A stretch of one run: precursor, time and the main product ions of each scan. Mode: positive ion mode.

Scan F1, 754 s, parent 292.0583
-----
123.1182 56.3%
143.0945 35.2%
158.9731 36.8%
185.1394 44.8%
188.0115 38.7%
188.9847 74.2%
193.1379 36.0%
202.1065 100.0%
216.1212 43.7%
234.0083 28.7%
234.0195 79.9%
243.1416 39.2%
250.1533 34.4%
251.1544 30.6%
-----

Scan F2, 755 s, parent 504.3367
-----
89.0619 11.7%
133.0853 27.8%
177.1143 22.4%
202.1080 7.8%
216.1223 7.3%
221.1385 18.6%
284.1831 7.4%
285.1825 8.3%
415.2879 12.9%
459.2660 17.3%
459.2880 36.8%
459.3133 12.2%
485.2838 16.2%
504.3303 100.0%
-----

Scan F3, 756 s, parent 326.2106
-----
87.0429 4.3%
133.0774 8.0%
133.0887 16.0%
221.1343 10.3%
227.1286 3.5%
281.2035 15.5%
326.2092 100.0%
-----

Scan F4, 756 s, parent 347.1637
-----
102.0911 5.2%
123.1142 10.7%
143.0919 8.8%
159.0619 5.1%
184.1334 4.1%
189.1266 6.2%
193.1359 6.1%
202.1089 26.7%
227.1350 4.1%
250.1523 5.0%
302.1868 7.6%
324.2091 4.9%
324.2194 8.1%
347.1655 100.0%
-----

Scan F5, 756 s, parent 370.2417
-----
87.0396 2.5%
202.1034 3.8%
250.1556 8.4%
284.6968 4.5%
324.0775 21.6%
325.1760 4.8%
325.1913 4.8%
370.2451 100.0%
-----

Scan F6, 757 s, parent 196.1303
-----
122.0596 17.1%
150.0428 2.1%
150.1019 1.1%
154.0643 1.5%
154.9654 2.5%
162.0894 1.1%
178.0803 4.3%
178.1215 24.6%
178.1665 1.2%
187.0167 1.1%
187.0347 1.5%
196.1304 100.0%
-----

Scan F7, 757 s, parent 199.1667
-----
69.0717 15.7%
111.1164 100.0%
129.0290 6.5%
141.0470 4.5%
153.0905 7.0%
153.1045 7.0%
157.0593 7.1%
157.9710 14.3%
181.0917 12.7%
199.1649 78.8%
-----

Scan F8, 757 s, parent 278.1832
-----
102.0903 17.6%
123.1201 17.7%
131.1116 12.9%
143.0908 20.8%
145.0483 19.1%
158.9809 17.3%
193.1339 14.0%
202.1065 100.0%
203.1078 20.8%
227.1403 18.5%
243.1446 21.2%
245.1580 17.3%
256.1636 12.1%
261.1565 24.0%
-----

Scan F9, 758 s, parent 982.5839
-----
166.1602 18.9%
202.1034 72.2%
216.1272 19.1%
284.1829 27.4%
298.1990 62.4%
485.2777 100.0%
499.3007 88.0%
567.3661 58.1%
568.3885 29.1%
699.3933 38.7%
768.4304 22.6%
768.4684 65.4%
782.4842 20.5%
864.5649 14.3%
-----

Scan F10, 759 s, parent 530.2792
-----
103.0376 8.0%
133.0832 9.2%
155.0702 7.7%
177.1112 10.2%
243.1229 5.7%
305.1607 15.7%
319.1336 9.2%
363.1680 5.7%
407.2018 5.2%
411.2451 4.6%
425.2166 4.4%
495.2402 6.0%
513.2515 100.0%
530.2817 11.0%
-----

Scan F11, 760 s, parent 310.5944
-----
123.1158 36.0%
143.0942 23.5%
145.0478 19.4%
184.1338 10.6%
190.1254 13.6%
202.1049 100.0%
203.1142 13.6%
216.1224 14.1%
227.1409 16.3%
243.1472 31.7%
250.1540 26.3%
271.1762 11.9%
284.1902 29.2%
285.1755 12.2%
-----

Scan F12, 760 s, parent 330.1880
-----
123.1209 17.5%
145.0453 4.8%
147.0696 45.7%
161.0207 10.0%
165.0761 35.5%
195.9486 11.0%
202.1042 33.6%
210.9400 22.9%
284.0051 61.8%
302.1891 20.6%
312.1680 14.3%
312.1899 27.9%
325.2183 28.5%
330.1883 100.0%
-----

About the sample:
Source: Aspergillus sydowii
MS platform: TripleTOF 5600
Time: 4 days
Strain: EXF-12860
Method: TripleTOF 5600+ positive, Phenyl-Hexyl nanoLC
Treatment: 5.13 M NaCl
Material: culture supernatant
Study: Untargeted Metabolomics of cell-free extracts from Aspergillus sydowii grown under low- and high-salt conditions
